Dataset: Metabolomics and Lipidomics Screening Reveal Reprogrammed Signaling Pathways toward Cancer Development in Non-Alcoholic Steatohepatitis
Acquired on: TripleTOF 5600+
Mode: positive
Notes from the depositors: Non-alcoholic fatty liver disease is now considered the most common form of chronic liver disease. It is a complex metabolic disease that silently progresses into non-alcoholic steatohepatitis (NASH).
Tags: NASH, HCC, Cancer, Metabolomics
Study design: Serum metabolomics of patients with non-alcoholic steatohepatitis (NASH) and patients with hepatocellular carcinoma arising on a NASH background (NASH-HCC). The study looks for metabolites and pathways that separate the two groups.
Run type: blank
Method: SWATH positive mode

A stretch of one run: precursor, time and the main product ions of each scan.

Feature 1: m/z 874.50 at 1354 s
355.0708 <34>; 371.1037 <45>; 372.1042 <33>; 850.2411 <26>; 851.2409 <100>; 852.2545 <100>; 853.2576 <42>; 854.2379 <41>; 871.1855 <36>; 872.1813 <32>

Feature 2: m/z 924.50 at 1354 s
905.4725 <47>; 905.7183 <65>; 906.6458 <42>; 906.7322 <42>; 908.6873 <61>; 913.4696 <43>; 917.6689 <42>; 919.6534 <83>; 921.6988 <45>; 922.0264 <100>

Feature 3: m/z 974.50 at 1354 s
951.6891 <100>; 956.6842 <64>; 957.6445 <88>; 958.2661 <48>; 964.8263 <48>; 967.6183 <48>; 969.6533 <61>; 969.8776 <64>; 970.3637 <88>; 971.3375 <73>

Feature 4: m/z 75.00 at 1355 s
51.0224 <10>; 53.0023 <13>; 53.0380 <21>; 55.0527 <7>; 58.0651 <6>; 59.0489 <100>; 60.0445 <54>; 65.0374 <7>; 69.0443 <26>; 70.0650 <15>

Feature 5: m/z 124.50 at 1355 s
59.0501 <100>; 65.0392 <84>; 73.0659 <77>; 77.0394 <57>; 91.0557 <41>; 93.0588 <68>; 106.0669 <51>; 108.0807 <69>; 109.0118 <59>; 122.0974 <97>

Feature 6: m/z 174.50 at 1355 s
57.0704 <11>; 73.0658 <15>; 93.0609 <11>; 102.0922 <15>; 135.1029 <22>; 149.0251 <26>; 158.0994 <12>; 158.1553 <100>; 159.1585 <13>; 170.0976 <16>

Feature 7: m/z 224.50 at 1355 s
149.0240 <26>; 191.0030 <32>; 192.0021 <6>; 192.9861 <9>; 205.1599 <25>; 207.0337 <100>; 208.0328 <19>; 209.0230 <22>; 219.1723 <10>; 220.1819 <13>

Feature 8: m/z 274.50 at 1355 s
149.0232 <100>; 150.0271 <11>; 158.1536 <4>; 205.0856 <8>; 207.0327 <6>; 223.0657 <5>; 248.9873 <6>; 265.0205 <7>; 267.0021 <5>; 270.2799 <26>

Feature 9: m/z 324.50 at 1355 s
147.0812 <17>; 151.0998 <17>; 185.1209 <21>; 241.1818 <20>; 303.2937 <25>; 312.3639 <100>; 313.2799 <18>; 313.3675 <19>; 315.2571 <22>; 317.1153 <18>

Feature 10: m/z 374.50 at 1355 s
73.0474 <29>; 250.9708 <17>; 267.0019 <100>; 268.0018 <45>; 268.9973 <27>; 281.0544 <17>; 355.0721 <76>; 356.0742 <43>; 357.0708 <32>; 371.1040 <29>

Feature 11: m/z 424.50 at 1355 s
147.0672 <21>; 149.0262 <22>; 171.1403 <47>; 185.0832 <17>; 185.1201 <54>; 341.0200 <100>; 342.0214 <35>; 343.0163 <16>; 391.3440 <68>; 392.3459 <15>

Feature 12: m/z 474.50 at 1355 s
133.0857 <27>; 221.1113 <46>; 341.0190 <46>; 429.0909 <33>; 435.3666 <100>; 436.3684 <38>; 445.1206 <64>; 446.1230 <27>; 452.3908 <42>; 465.3425 <34>

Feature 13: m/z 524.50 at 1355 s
223.0654 <26>; 281.0531 <100>; 282.0535 <30>; 283.0500 <22>; 355.0728 <52>; 356.0720 <23>; 371.1047 <61>; 415.0367 <22>; 503.1072 <30>; 519.1416 <28>

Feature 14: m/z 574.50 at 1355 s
223.0655 <100>; 224.0665 <39>; 267.0010 <27>; 281.0542 <41>; 355.0719 <93>; 356.0739 <45>; 357.0708 <90>; 371.1026 <78>; 372.1054 <85>; 373.1024 <48>

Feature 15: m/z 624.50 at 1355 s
355.0713 <69>; 356.0721 <24>; 357.0710 <16>; 605.4484 <19>; 607.4756 <21>; 608.4767 <18>; 610.1868 <100>; 611.1865 <72>; 612.1857 <55>; 613.1799 <15>

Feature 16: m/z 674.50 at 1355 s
425.3264 <22>; 495.2683 <22>; 607.3875 <33>; 609.2755 <39>; 656.5389 <34>; 663.4528 <100>; 664.4549 <54>; 665.4565 <23>; 670.5570 <26>; 672.5198 <23>

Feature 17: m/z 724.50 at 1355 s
701.4070 <37>; 703.2928 <100>; 704.2937 <35>; 705.4993 <76>; 708.5037 <49>; 709.4883 <36>; 712.6084 <41>; 719.5073 <54>; 720.5375 <32>; 721.5303 <46>

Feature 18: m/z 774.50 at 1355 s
743.6191 <53>; 756.6273 <49>; 758.2170 <80>; 759.2236 <76>; 760.5883 <70>; 761.2109 <50>; 761.5508 <100>; 762.5609 <64>; 763.5639 <59>; 771.5134 <51>

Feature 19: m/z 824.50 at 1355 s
355.0720 <100>; 371.1021 <73>; 429.0873 <45>; 445.1183 <63>; 800.6042 <59>; 801.5897 <40>; 803.5980 <51>; 811.5615 <45>; 815.2114 <47>; 817.6342 <60>

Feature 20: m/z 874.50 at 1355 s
355.0733 <33>; 356.0699 <23>; 371.1033 <32>; 446.1189 <23>; 851.2400 <100>; 852.2448 <98>; 853.2563 <45>; 854.2478 <23>; 871.1848 <31>; 872.1957 <31>

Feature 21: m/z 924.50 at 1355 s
904.5651 <39>; 905.6692 <44>; 907.5159 <34>; 909.2580 <44>; 909.6722 <34>; 919.5593 <43>; 919.7276 <38>; 920.6953 <41>; 922.0040 <100>; 922.9988 <64>

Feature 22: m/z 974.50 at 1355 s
951.5884 <87>; 955.5706 <47>; 956.6580 <53>; 957.2402 <50>; 958.2563 <57>; 960.6940 <100>; 964.6201 <60>; 966.8057 <51>; 967.1307 <47>; 971.3226 <77>

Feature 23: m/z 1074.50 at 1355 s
1051.6501 <74>; 1052.6029 <37>; 1053.2675 <50>; 1060.5447 <37>; 1062.8041 <62>; 1063.7480 <37>; 1066.2368 <100>; 1066.4418 <50>; 1070.1880 <38>; 1071.3018 <95>

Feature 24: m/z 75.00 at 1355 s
51.0238 <11>; 53.0026 <13>; 53.0385 <14>; 55.0538 <7>; 59.0488 <100>; 60.0437 <66>; 61.0273 <21>; 65.0374 <12>; 69.0436 <21>; 70.0638 <10>

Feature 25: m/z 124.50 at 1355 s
59.0499 <100>; 65.0387 <67>; 73.0660 <51>; 77.0393 <53>; 93.0586 <57>; 106.0672 <37>; 107.0734 <37>; 108.0817 <37>; 109.0115 <44>; 122.0966 <75>

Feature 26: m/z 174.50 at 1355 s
59.0495 <11>; 73.0640 <10>; 102.0921 <13>; 135.1012 <15>; 149.0248 <29>; 156.0818 <10>; 158.0976 <12>; 158.1543 <100>; 159.1584 <11>; 170.0962 <13>

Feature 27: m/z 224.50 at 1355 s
149.0229 <40>; 162.9726 <9>; 191.0018 <49>; 192.0013 <10>; 192.9948 <9>; 205.1586 <34>; 207.0332 <100>; 208.0344 <17>; 209.0288 <22>; 220.1829 <14>

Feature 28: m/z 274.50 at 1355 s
57.0699 <4>; 149.0234 <100>; 150.0268 <14>; 158.1535 <4>; 205.0843 <8>; 207.0312 <5>; 248.9904 <5>; 265.0215 <6>; 270.2793 <24>; 271.2820 <5>

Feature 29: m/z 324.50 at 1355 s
107.0713 <17>; 185.1184 <29>; 241.1822 <22>; 249.1884 <17>; 303.2914 <36>; 304.3040 <17>; 312.3632 <100>; 313.3714 <33>; 315.2529 <24>; 319.2861 <17>

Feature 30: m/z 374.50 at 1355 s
73.0471 <28>; 149.0245 <20>; 267.0005 <100>; 268.0008 <31>; 268.9974 <24>; 281.0540 <19>; 355.0725 <98>; 356.0742 <53>; 357.0720 <38>; 371.1039 <32>

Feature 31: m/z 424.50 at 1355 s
147.0648 <30>; 149.0230 <27>; 171.1374 <48>; 185.1167 <39>; 195.1229 <17>; 341.0179 <100>; 342.0197 <39>; 343.0124 <23>; 391.3414 <64>; 392.3456 <15>

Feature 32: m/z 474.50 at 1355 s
283.1751 <30>; 341.0168 <84>; 429.0859 <48>; 435.3670 <100>; 436.3644 <36>; 445.1190 <54>; 446.1176 <32>; 452.3966 <46>; 453.4037 <38>; 468.4161 <30>

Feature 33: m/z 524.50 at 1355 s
223.0643 <25>; 281.0522 <100>; 282.0517 <28>; 283.0514 <20>; 355.0719 <47>; 371.1021 <48>; 372.1035 <20>; 415.0372 <22>; 503.1071 <30>; 519.1409 <25>

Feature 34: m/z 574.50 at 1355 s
223.0651 <100>; 224.0663 <52>; 267.0008 <28>; 281.0533 <41>; 355.0713 <96>; 356.0732 <63>; 357.0708 <39>; 371.1024 <82>; 372.1042 <62>; 373.1018 <52>

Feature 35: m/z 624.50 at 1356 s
221.0862 <18>; 355.0723 <64>; 356.0709 <27>; 577.5231 <15>; 605.4337 <15>; 607.4726 <26>; 610.1880 <100>; 611.1859 <67>; 612.1825 <47>; 613.1796 <17>

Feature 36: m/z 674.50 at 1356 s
351.0442 <20>; 429.0918 <20>; 495.2659 <29>; 551.3244 <25>; 607.3894 <46>; 609.2667 <32>; 656.5365 <29>; 663.4504 <100>; 664.4528 <61>; 670.5510 <33>

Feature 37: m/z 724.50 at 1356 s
701.4075 <43>; 702.4224 <35>; 703.2850 <85>; 704.2911 <43>; 705.4950 <100>; 707.4861 <46>; 709.4871 <29>; 719.5145 <55>; 721.5232 <51>; 722.5294 <37>

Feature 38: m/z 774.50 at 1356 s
743.6301 <28>; 752.6653 <38>; 758.2262 <52>; 759.2205 <56>; 760.2277 <40>; 760.6035 <59>; 761.2118 <34>; 761.5701 <100>; 762.5595 <41>; 770.5992 <34>

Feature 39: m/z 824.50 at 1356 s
281.0540 <50>; 341.0195 <45>; 355.0731 <100>; 371.1025 <96>; 800.6094 <58>; 801.5958 <75>; 809.5665 <79>; 811.6248 <47>; 817.6461 <86>; 819.5933 <47>

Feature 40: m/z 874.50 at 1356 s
355.0735 <31>; 356.0744 <23>; 371.1068 <26>; 851.2551 <100>; 852.2448 <89>; 853.2531 <58>; 854.2359 <23>; 856.6387 <20>; 871.1841 <33>; 872.1849 <41>

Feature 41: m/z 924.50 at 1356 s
904.5874 <75>; 905.6347 <81>; 906.2504 <57>; 912.7422 <47>; 914.7126 <42>; 917.4783 <47>; 919.6725 <50>; 920.5695 <52>; 922.0210 <100>; 922.9706 <42>

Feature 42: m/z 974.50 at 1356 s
560.4873 <48>; 950.6245 <79>; 953.3403 <63>; 955.6417 <40>; 956.7751 <39>; 961.7615 <40>; 965.6823 <47>; 970.7435 <40>; 971.3232 <100>; 971.4652 <32>

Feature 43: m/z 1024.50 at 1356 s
1006.5956 <72>; 1008.8102 <64>; 1010.5514 <100>; 1011.5124 <36>; 1012.6401 <57>; 1013.6125 <57>; 1014.1147 <93>; 1014.6949 <50>; 1016.5493 <54>; 1022.5649 <29>

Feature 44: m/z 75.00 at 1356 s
53.0029 <9>; 53.0390 <15>; 59.0493 <100>; 60.0440 <61>; 61.0276 <12>; 65.0386 <7>; 69.0436 <21>; 70.0649 <17>; 72.0809 <9>; 73.0634 <7>

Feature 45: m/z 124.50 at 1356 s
59.0497 <100>; 65.0393 <78>; 73.0651 <62>; 77.0391 <62>; 93.0574 <44>; 106.0653 <38>; 107.0712 <53>; 108.0808 <76>; 109.0096 <52>; 122.0979 <84>

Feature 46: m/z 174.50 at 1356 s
57.0701 <11>; 73.0653 <13>; 93.0605 <10>; 102.0912 <16>; 135.1007 <10>; 149.0231 <25>; 158.0990 <10>; 158.1538 <100>; 159.1566 <17>; 170.0950 <15>

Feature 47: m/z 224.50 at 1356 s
149.0229 <39>; 191.0014 <40>; 192.9958 <12>; 205.1579 <27>; 206.1797 <12>; 207.0317 <100>; 207.1626 <12>; 208.0323 <24>; 209.0210 <28>; 220.1791 <14>

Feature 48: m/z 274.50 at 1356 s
57.0696 <4>; 149.0229 <100>; 150.0265 <8>; 205.0862 <7>; 207.0307 <7>; 248.9870 <6>; 256.2978 <4>; 265.0197 <6>; 270.2798 <23>; 271.2808 <5>

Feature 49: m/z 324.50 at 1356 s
147.0819 <17>; 151.0944 <15>; 185.1210 <19>; 241.1852 <16>; 281.0542 <15>; 303.2910 <20>; 312.3607 <100>; 313.2722 <18>; 313.3683 <26>; 315.2512 <15>

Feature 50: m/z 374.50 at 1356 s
73.0464 <26>; 266.9979 <100>; 267.9983 <68>; 268.9938 <21>; 281.0511 <17>; 355.0689 <73>; 356.0707 <45>; 357.0664 <34>; 371.0998 <27>; 372.1034 <14>

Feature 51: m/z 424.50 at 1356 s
147.0654 <31>; 149.0218 <38>; 171.1367 <60>; 185.1170 <61>; 195.1224 <23>; 341.0176 <100>; 342.0231 <30>; 343.0150 <27>; 391.3399 <100>; 392.3486 <25>

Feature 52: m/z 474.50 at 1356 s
221.1142 <29>; 239.1472 <27>; 283.1719 <28>; 341.0171 <43>; 429.0897 <28>; 435.3644 <100>; 445.1181 <82>; 446.1192 <31>; 452.3934 <48>; 453.4004 <30>

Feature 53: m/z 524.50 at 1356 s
223.0629 <21>; 281.0504 <100>; 282.0526 <30>; 283.0475 <21>; 355.0683 <33>; 371.1015 <48>; 372.0996 <20>; 415.0347 <22>; 503.1047 <29>; 519.1387 <25>

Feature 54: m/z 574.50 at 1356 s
223.0624 <91>; 224.0634 <27>; 266.9978 <28>; 281.0504 <41>; 355.0691 <100>; 356.0707 <56>; 357.0685 <36>; 371.0990 <83>; 372.1008 <92>; 373.0984 <49>

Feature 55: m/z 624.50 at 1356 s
221.0838 <17>; 355.0696 <65>; 356.0721 <22>; 607.4635 <31>; 610.1854 <100>; 611.1843 <72>; 611.3784 <15>; 612.1804 <43>; 613.1807 <16>; 614.4798 <23>

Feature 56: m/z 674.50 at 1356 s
425.3260 <23>; 495.2646 <21>; 551.3213 <20>; 607.3865 <29>; 609.2684 <21>; 656.5360 <28>; 663.4547 <100>; 664.4482 <61>; 665.4524 <25>; 670.5602 <24>

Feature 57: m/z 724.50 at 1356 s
701.4088 <52>; 703.2871 <94>; 704.2965 <38>; 705.4929 <100>; 706.5169 <37>; 707.4766 <59>; 712.5977 <42>; 719.5163 <74>; 721.5063 <94>; 722.5300 <36>

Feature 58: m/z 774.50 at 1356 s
743.6209 <50>; 752.6584 <44>; 754.6302 <37>; 758.2239 <49>; 759.2296 <38>; 760.5939 <46>; 761.5744 <100>; 762.5678 <46>; 763.5518 <34>; 772.5989 <30>

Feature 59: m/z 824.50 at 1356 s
355.0721 <100>; 371.1044 <70>; 429.0870 <35>; 445.1163 <54>; 446.1170 <30>; 800.6046 <44>; 801.5941 <52>; 805.5624 <31>; 815.2086 <56>; 817.6299 <29>

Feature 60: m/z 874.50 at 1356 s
355.0693 <40>; 356.0685 <32>; 371.1025 <28>; 372.1017 <28>; 851.2559 <96>; 852.2482 <100>; 853.2563 <45>; 854.2469 <22>; 871.1733 <59>; 872.1732 <43>

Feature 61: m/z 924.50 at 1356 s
902.4886 <61>; 906.3310 <69>; 908.2701 <100>; 909.2268 <62>; 910.7617 <62>; 911.6356 <58>; 917.3713 <62>; 919.7555 <54>; 920.6380 <70>; 921.9670 <82>

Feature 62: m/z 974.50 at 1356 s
950.8694 <35>; 953.8766 <35>; 955.6920 <35>; 956.2844 <46>; 956.8013 <35>; 958.2356 <50>; 965.8917 <36>; 968.4329 <100>; 970.3044 <68>; 972.3334 <43>

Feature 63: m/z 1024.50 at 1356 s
1003.5152 <50>; 1006.4791 <40>; 1009.7356 <80>; 1011.6472 <40>; 1011.6831 <100>; 1014.5555 <80>; 1015.6804 <60>; 1018.7117 <40>; 1019.7849 <50>; 1021.6167 <50>

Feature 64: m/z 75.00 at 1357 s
51.0236 <13>; 53.0028 <15>; 53.0396 <20>; 58.0301 <7>; 58.8633 <10>; 59.0494 <100>; 60.0450 <61>; 61.0286 <9>; 69.0444 <29>; 70.0661 <25>

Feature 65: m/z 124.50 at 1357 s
59.0491 <100>; 65.0378 <57>; 73.0651 <79>; 77.0374 <46>; 93.0566 <68>; 106.0652 <40>; 107.0729 <41>; 108.0805 <45>; 109.0100 <59>; 122.0957 <62>

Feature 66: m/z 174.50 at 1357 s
57.0698 <13>; 73.0645 <13>; 93.0573 <17>; 102.0904 <21>; 135.1034 <14>; 149.0223 <33>; 158.0973 <12>; 158.1535 <100>; 159.1548 <13>; 170.0960 <17>

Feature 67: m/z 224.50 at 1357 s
149.0241 <53>; 177.0574 <11>; 191.0020 <50>; 192.9971 <13>; 205.1593 <44>; 207.0325 <100>; 208.0352 <20>; 209.0278 <20>; 219.1776 <11>; 220.1851 <19>

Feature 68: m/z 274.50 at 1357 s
57.0700 <4>; 121.0296 <3>; 149.0237 <100>; 150.0269 <11>; 205.0860 <6>; 248.9898 <3>; 256.2996 <5>; 267.0025 <3>; 270.2807 <20>; 271.2824 <5>

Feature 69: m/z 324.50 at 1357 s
147.0797 <17>; 185.1159 <28>; 241.1780 <21>; 270.2751 <17>; 303.2907 <18>; 304.2951 <19>; 312.3601 <100>; 313.2783 <16>; 313.3671 <20>; 315.2519 <21>

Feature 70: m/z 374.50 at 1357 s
73.0468 <24>; 149.0240 <15>; 266.9990 <100>; 267.9997 <30>; 268.9955 <22>; 281.0509 <18>; 355.0691 <76>; 356.0694 <42>; 357.0682 <28>; 371.1015 <28>

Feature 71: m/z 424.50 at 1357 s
147.0657 <27>; 149.0237 <37>; 171.1380 <76>; 185.0836 <20>; 185.1164 <62>; 341.0196 <100>; 342.0201 <35>; 343.0202 <19>; 391.3418 <88>; 421.3490 <20>

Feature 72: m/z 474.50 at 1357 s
133.0871 <34>; 165.0556 <34>; 221.1203 <38>; 283.1785 <40>; 341.0197 <65>; 429.0919 <67>; 435.3692 <100>; 436.3725 <37>; 445.1191 <58>; 452.4013 <40>

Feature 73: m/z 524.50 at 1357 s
223.0634 <18>; 281.0522 <100>; 282.0511 <30>; 283.0501 <18>; 355.0702 <37>; 371.1002 <49>; 415.0354 <23>; 503.1090 <27>; 504.1114 <18>; 519.1392 <26>

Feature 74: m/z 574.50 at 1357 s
223.0632 <81>; 266.9987 <26>; 281.0510 <37>; 297.0826 <20>; 355.0699 <100>; 356.0713 <55>; 357.0686 <35>; 371.0999 <91>; 372.1021 <66>; 373.0998 <50>

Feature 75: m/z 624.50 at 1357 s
221.0829 <21>; 281.0490 <25>; 355.0658 <70>; 356.0716 <32>; 577.5232 <23>; 607.4646 <35>; 610.1821 <100>; 611.1835 <74>; 612.1819 <52>; 613.1793 <21>

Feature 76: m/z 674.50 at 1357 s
425.3306 <22>; 429.0934 <17>; 495.2667 <23>; 551.3229 <17>; 607.3861 <34>; 609.2695 <28>; 656.5347 <34>; 663.4536 <100>; 664.4572 <62>; 670.5501 <32>

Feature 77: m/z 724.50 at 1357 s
700.5928 <33>; 701.4125 <51>; 703.2949 <100>; 704.2939 <30>; 705.5040 <81>; 708.5074 <40>; 712.5897 <30>; 719.5283 <46>; 721.5175 <35>; 722.5158 <36>

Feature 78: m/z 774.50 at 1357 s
355.0714 <40>; 755.5815 <44>; 756.6365 <38>; 758.2228 <77>; 758.6116 <49>; 759.2237 <41>; 760.2151 <39>; 760.6163 <65>; 761.6033 <100>; 763.5712 <63>

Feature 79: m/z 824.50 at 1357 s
355.0704 <100>; 371.1003 <85>; 429.0866 <30>; 445.1239 <55>; 801.5956 <57>; 805.5735 <35>; 809.5510 <28>; 810.5901 <31>; 815.2120 <42>; 816.2053 <35>

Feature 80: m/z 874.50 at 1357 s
355.0691 <35>; 356.0702 <26>; 371.1013 <31>; 372.0991 <25>; 851.2496 <79>; 852.2532 <100>; 853.2549 <45>; 854.2498 <21>; 871.1783 <42>; 872.1776 <45>

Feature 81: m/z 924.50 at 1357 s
903.7108 <47>; 905.6191 <53>; 907.2577 <100>; 908.2476 <41>; 912.7574 <53>; 913.7283 <71>; 914.6559 <76>; 915.5744 <41>; 921.7212 <65>; 922.0148 <95>

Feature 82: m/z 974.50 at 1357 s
956.6281 <84>; 958.2903 <57>; 963.7004 <78>; 964.6575 <71>; 965.7163 <64>; 968.6835 <86>; 970.3381 <100>; 971.3132 <100>; 971.8060 <64>; 972.3226 <57>

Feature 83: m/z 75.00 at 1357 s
51.0226 <12>; 53.0022 <11>; 53.0376 <19>; 55.0539 <13>; 58.0652 <13>; 59.0498 <100>; 60.0446 <53>; 69.0437 <25>; 70.0646 <15>; 73.0641 <13>

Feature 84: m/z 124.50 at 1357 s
59.0496 <100>; 65.0384 <74>; 73.0645 <75>; 77.0383 <43>; 93.0557 <62>; 106.0651 <54>; 107.0721 <73>; 108.0798 <69>; 109.0109 <57>; 122.0959 <90>

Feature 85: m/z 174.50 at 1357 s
57.0698 <10>; 73.0649 <12>; 102.0915 <14>; 135.1003 <17>; 149.0241 <27>; 158.1006 <9>; 158.1537 <100>; 159.1577 <16>; 170.0961 <13>; 172.1026 <10>

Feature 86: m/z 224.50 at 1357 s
121.0280 <10>; 149.0233 <57>; 191.0013 <44>; 205.1597 <38>; 207.0336 <100>; 207.1687 <10>; 208.0352 <21>; 209.0226 <24>; 217.1084 <15>; 220.1842 <17>

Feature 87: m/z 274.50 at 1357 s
57.0703 <5>; 121.0287 <5>; 149.0237 <100>; 150.0273 <14>; 158.1536 <4>; 205.0851 <7>; 248.9883 <6>; 265.0238 <5>; 270.2798 <26>; 271.2823 <5>

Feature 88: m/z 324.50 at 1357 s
147.0790 <21>; 185.1165 <31>; 241.1791 <18>; 303.2913 <24>; 304.2958 <20>; 312.3617 <100>; 313.2733 <20>; 313.3632 <21>; 315.2556 <23>; 317.1176 <19>

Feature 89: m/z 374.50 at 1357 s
73.0463 <30>; 149.0237 <22>; 250.9670 <14>; 266.9987 <100>; 268.0005 <34>; 268.9960 <23>; 355.0706 <98>; 356.0729 <59>; 357.0683 <35>; 371.1027 <33>

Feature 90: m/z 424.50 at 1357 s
147.0673 <28>; 149.0227 <39>; 171.1374 <74>; 185.1175 <78>; 341.0201 <100>; 342.0172 <31>; 343.0196 <24>; 391.3416 <75>; 417.3310 <25>; 421.3401 <26>

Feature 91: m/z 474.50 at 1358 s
221.1183 <57>; 283.1817 <45>; 341.0169 <100>; 429.0924 <80>; 430.0934 <34>; 435.3631 <81>; 445.1211 <78>; 447.1204 <31>; 452.3963 <53>; 465.3438 <67>

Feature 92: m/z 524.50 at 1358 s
223.0629 <20>; 281.0511 <100>; 282.0519 <38>; 283.0498 <21>; 355.0704 <43>; 371.1017 <50>; 372.1003 <21>; 415.0353 <24>; 503.1075 <32>; 519.1402 <29>

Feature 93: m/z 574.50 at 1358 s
223.0631 <77>; 224.0640 <48>; 266.9986 <26>; 281.0508 <36>; 355.0692 <100>; 356.0708 <50>; 357.0671 <66>; 371.0998 <93>; 372.1013 <61>; 373.0991 <48>

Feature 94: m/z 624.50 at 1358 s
221.0843 <20>; 281.0494 <17>; 355.0685 <70>; 356.0697 <29>; 601.4423 <17>; 607.4717 <31>; 609.4703 <19>; 610.1830 <100>; 611.1849 <73>; 612.1820 <54>

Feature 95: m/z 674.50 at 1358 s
425.3279 <17>; 495.2689 <21>; 551.3303 <26>; 607.3929 <31>; 609.2726 <26>; 656.5388 <34>; 663.4551 <100>; 664.4619 <41>; 665.4635 <17>; 670.5621 <21>

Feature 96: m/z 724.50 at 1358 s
701.4180 <67>; 703.2997 <64>; 704.2943 <55>; 705.5114 <100>; 706.5139 <66>; 707.5031 <62>; 711.5659 <39>; 712.6027 <42>; 719.5195 <79>; 721.5230 <65>

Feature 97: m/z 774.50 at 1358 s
743.6193 <61>; 744.6180 <67>; 751.5612 <76>; 752.6709 <60>; 758.2303 <100>; 760.2057 <70>; 761.2283 <57>; 761.5726 <75>; 761.6380 <51>; 764.5480 <62>

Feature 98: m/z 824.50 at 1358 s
281.0482 <29>; 355.0703 <100>; 371.0995 <86>; 429.0850 <35>; 445.1207 <37>; 800.6027 <43>; 801.6078 <45>; 805.6033 <35>; 815.2149 <35>; 819.6163 <34>

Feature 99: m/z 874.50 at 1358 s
355.0722 <40>; 356.0682 <28>; 371.0984 <45>; 372.0994 <29>; 851.2444 <100>; 852.2411 <97>; 853.2381 <50>; 854.2485 <26>; 871.1716 <41>; 872.1818 <46>

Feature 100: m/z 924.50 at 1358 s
902.6763 <20>; 903.6821 <20>; 906.7075 <24>; 908.2773 <20>; 913.6481 <27>; 918.6863 <36>; 919.5529 <17>; 919.6934 <21>; 921.6917 <21>; 922.0148 <100>

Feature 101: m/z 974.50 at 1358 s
295.1218 <33>; 355.0680 <32>; 951.6600 <53>; 957.2668 <67>; 962.6146 <33>; 965.6579 <100>; 967.6250 <47>; 969.6909 <27>; 970.2916 <27>; 972.3464 <27>

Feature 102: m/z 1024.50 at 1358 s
1003.2322 <50>; 1003.7769 <100>; 1006.1399 <88>; 1006.9708 <38>; 1010.6400 <38>; 1011.6235 <50>; 1012.6549 <38>; 1014.7118 <38>; 1019.7070 <50>; 1021.7690 <38>

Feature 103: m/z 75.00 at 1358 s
53.0021 <14>; 53.0383 <22>; 55.0532 <12>; 59.0489 <100>; 60.0442 <73>; 61.0283 <13>; 65.0371 <11>; 68.0474 <11>; 69.0444 <29>; 70.0654 <18>

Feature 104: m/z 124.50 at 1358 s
59.0490 <100>; 65.0386 <77>; 72.0811 <64>; 73.0643 <85>; 77.0383 <61>; 91.0542 <45>; 93.0567 <62>; 108.0798 <66>; 109.0100 <63>; 122.0949 <96>

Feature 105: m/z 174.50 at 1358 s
73.0657 <13>; 93.0576 <10>; 102.0910 <15>; 135.1017 <12>; 149.0247 <31>; 158.0965 <15>; 158.1550 <100>; 159.1574 <13>; 163.1256 <13>; 170.0981 <17>

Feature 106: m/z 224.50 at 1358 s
149.0238 <45>; 191.0031 <37>; 205.1600 <39>; 207.0334 <100>; 207.1648 <10>; 208.0353 <20>; 209.0244 <32>; 217.1085 <11>; 219.1751 <18>; 220.1845 <19>

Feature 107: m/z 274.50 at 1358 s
57.0694 <5>; 149.0229 <100>; 150.0255 <13>; 158.1542 <5>; 205.0870 <6>; 248.9884 <4>; 256.2968 <5>; 265.0198 <5>; 270.2798 <23>; 271.2829 <5>

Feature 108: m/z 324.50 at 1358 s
121.0999 <19>; 147.0786 <18>; 185.1166 <28>; 249.1837 <18>; 281.0507 <18>; 312.3618 <100>; 313.2730 <30>; 313.3709 <31>; 315.2535 <19>; 319.2884 <22>

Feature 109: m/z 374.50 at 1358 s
73.0470 <24>; 149.0233 <48>; 267.0001 <95>; 268.0011 <26>; 268.9956 <24>; 281.0526 <20>; 355.0711 <100>; 356.0714 <44>; 357.0674 <33>; 371.1024 <30>

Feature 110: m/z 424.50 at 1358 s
147.0697 <25>; 149.0243 <49>; 171.1399 <100>; 185.1166 <94>; 315.2545 <30>; 341.0212 <89>; 342.0231 <37>; 391.3427 <73>; 409.3647 <23>; 421.3477 <31>

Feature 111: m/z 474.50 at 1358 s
165.0547 <41>; 221.1186 <62>; 283.1768 <47>; 341.0146 <91>; 429.0872 <52>; 435.3647 <100>; 445.1218 <73>; 446.1226 <38>; 452.3909 <47>; 465.3372 <57>

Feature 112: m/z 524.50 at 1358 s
147.0657 <19>; 281.0514 <100>; 282.0521 <32>; 283.0462 <23>; 355.0697 <37>; 371.1031 <51>; 415.0372 <20>; 503.1074 <28>; 519.1342 <30>; 522.5864 <20>

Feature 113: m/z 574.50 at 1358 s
223.0636 <69>; 224.0635 <36>; 266.9990 <24>; 281.0518 <33>; 355.0704 <82>; 356.0723 <100>; 357.0699 <50>; 371.1012 <78>; 372.1022 <54>; 373.1010 <41>

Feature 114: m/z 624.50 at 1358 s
221.0864 <17>; 355.0696 <61>; 356.0716 <20>; 605.4310 <18>; 607.4687 <27>; 610.1811 <100>; 611.1861 <57>; 612.1804 <48>; 613.1857 <22>; 617.4597 <21>

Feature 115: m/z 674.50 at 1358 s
411.3104 <20>; 495.2682 <22>; 551.3323 <24>; 607.3934 <33>; 609.2787 <27>; 656.5408 <27>; 663.4593 <100>; 664.4631 <59>; 665.4723 <22>; 670.5670 <23>

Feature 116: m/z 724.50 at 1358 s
701.4001 <54>; 703.2872 <70>; 704.3013 <31>; 705.4981 <100>; 706.5020 <36>; 707.4942 <56>; 712.5870 <44>; 719.5248 <57>; 720.5129 <36>; 721.5081 <51>

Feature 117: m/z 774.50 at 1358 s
752.6681 <57>; 758.2099 <93>; 759.2079 <66>; 760.2239 <68>; 760.6270 <56>; 761.5554 <100>; 762.6060 <69>; 763.5358 <64>; 765.5392 <47>; 769.6066 <48>

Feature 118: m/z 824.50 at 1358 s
355.0694 <100>; 371.1004 <76>; 429.0818 <26>; 445.1142 <49>; 800.6044 <31>; 801.6033 <29>; 803.5847 <24>; 805.6141 <28>; 815.2123 <39>; 816.2095 <26>
